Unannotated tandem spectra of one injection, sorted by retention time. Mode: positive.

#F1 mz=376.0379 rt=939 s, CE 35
mass | RelativeIntensity
---: | ---:
307.954 | 100
308.914 | 4

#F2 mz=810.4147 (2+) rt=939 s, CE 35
mass | RelativeIntensity
---: | ---:
736.513 | 100
679.753 | 34
680.521 | 29
1164.483 | 18
737.466 | 16
1165.474 | 12
788.533 | 10
665.809 | 10
787.789 | 9
1065.427 | 8
1221.433 | 8
666.536 | 8
722.345 | 8
793.533 | 7
723.054 | 6
1222.476 | 6
727.747 | 5
994.359 | 5

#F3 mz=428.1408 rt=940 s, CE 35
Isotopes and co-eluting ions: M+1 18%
mass | RelativeIntensity
---: | ---:
152.045 | 100
134.979 | 10
369.221 | 2
268.807 | 2

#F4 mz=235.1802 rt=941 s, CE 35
mass | RelativeIntensity
---: | ---:
86.066 | 100
87.053 | 5

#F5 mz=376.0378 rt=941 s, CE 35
mass | RelativeIntensity
---: | ---:
307.960 | 100
308.946 | 5

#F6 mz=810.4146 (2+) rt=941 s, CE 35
mass | RelativeIntensity
---: | ---:
736.590 | 100
679.996 | 49
1164.491 | 19
737.443 | 16
666.024 | 15
722.562 | 14
788.583 | 11
1165.493 | 11
680.901 | 9
787.808 | 8
1065.325 | 8
793.146 | 8
1221.454 | 8
1222.543 | 7
727.634 | 5
1166.585 | 4
1066.480 | 4
994.433 | 4

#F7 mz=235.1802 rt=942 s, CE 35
mass | RelativeIntensity
---: | ---:
86.048 | 100
87.124 | 5

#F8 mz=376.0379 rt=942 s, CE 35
mass | RelativeIntensity
---: | ---:
307.958 | 100
308.924 | 7

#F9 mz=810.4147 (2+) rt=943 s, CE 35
mass | RelativeIntensity
---: | ---:
736.343 | 100
737.092 | 84
680.557 | 47
679.773 | 45
788.081 | 27
1164.521 | 26
722.594 | 25
666.096 | 18
1165.498 | 18
1221.512 | 13
1065.417 | 12
793.375 | 9
1222.538 | 8
727.709 | 8
1066.459 | 7
994.349 | 7
789.103 | 6
723.426 | 6

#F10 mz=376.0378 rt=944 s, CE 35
mass | RelativeIntensity
---: | ---:
307.936 | 100
308.984 | 6

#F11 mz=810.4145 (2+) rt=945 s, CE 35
mass | RelativeIntensity
---: | ---:
736.368 | 100
737.057 | 92
679.803 | 59
680.472 | 47
1164.443 | 36
788.024 | 33
722.620 | 20
1165.499 | 19
1221.478 | 17
666.544 | 15
665.755 | 14
1065.387 | 11
1222.464 | 10
793.057 | 10
727.547 | 8
994.345 | 8
1066.482 | 6
308.247 | 6

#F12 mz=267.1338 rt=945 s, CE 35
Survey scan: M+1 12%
mass | RelativeIntensity
---: | ---:
121.007 | 100
250.097 | 93
138.003 | 75
221.109 | 13

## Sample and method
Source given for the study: Cucurbita maxima
Instrument: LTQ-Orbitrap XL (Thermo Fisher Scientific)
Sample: treatment: boiled; isolate: KDRI2022_SE67_CM0001; tissue: fruit; organism: Cucurbita maxima
Data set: LC-MS analysis of boiled squash
Repository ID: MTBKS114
